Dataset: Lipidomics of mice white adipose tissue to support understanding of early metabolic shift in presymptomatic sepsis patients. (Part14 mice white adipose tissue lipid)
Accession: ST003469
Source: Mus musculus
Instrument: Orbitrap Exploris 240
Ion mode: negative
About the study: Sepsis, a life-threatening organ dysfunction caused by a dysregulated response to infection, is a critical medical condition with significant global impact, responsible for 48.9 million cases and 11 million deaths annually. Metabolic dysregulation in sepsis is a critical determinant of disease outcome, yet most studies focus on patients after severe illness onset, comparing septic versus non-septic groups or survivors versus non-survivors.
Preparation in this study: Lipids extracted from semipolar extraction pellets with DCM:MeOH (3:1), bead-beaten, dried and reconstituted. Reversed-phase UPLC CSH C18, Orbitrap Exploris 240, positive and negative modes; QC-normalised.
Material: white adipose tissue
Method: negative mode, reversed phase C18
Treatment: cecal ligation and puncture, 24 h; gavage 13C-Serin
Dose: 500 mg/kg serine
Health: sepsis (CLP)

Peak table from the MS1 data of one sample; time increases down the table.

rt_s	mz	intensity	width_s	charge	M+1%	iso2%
812	368.889	1.5e5	11	-	-	-
812	702.544	2.2e5	4	-	-	-
812	1176.100	1.6e5	5	-	-	-
813	1032.092	1.3e6	3	1	70	45
813	1031.094	7.7e5	3	-	-	-
813	1266.230	4.3e5	5	1	101	66
813	1045.118	3.5e5	3	1	56	-
813	1052.150	3.1e5	3	-	-	-
813	1310.072	2.6e5	5	1	92	93
813	461.116	2.5e5	5	-	-	-
813	833.188	6.6e5	3	1	81	73
813	1050.152	4.3e5	3	-	-	-
813	1265.229	3.4e5	5	-	-	-
813	964.212	3.2e5	3	-	-	-
813	1278.100	2.9e5	3	1	104	-
813	747.136	2.6e5	3	-	-	-
814	1157.176	3.4e5	20	-	-	-
814	371.901	1.8e5	6	-	-	-
815	1114.113	6.6e5	2	-	-	-
815	1108.118	6.4e5	4	1	91	-
815	758.570	4.6e5	3	-	-	-
815	949.163	4.5e5	4	1	88	-
815	923.149	4.1e5	3	-	-	-
815	796.546	3.6e5	3	-	-	-
815	921.151	6.3e5	3	-	-	-
815	1234.197	3.4e5	3	-	-	-
817	1253.148	1.0e6	3	-	-	-
817	1252.148	7.8e5	3	-	-	-
817	1071.166	7.2e5	7	1	104	-
817	1181.193	6.0e5	2	-	-	-
817	1221.180	5.4e5	5	1	76	67
817	227.493	4.5e5	6	-	-	-
817	203.074	1.1e6	5	-	-	-
817	298.047	1.1e6	3	-	-	-
817	847.645	8.9e5	5	-	-	-
817	299.044	8.3e5	3	-	-	-
817	201.071	7.7e5	3	-	-	-
817	935.112	5.8e5	7	-	-	-
817	1055.620	3.7e5	4	-	-	-
817	227.496	3.5e5	5	-	-	-
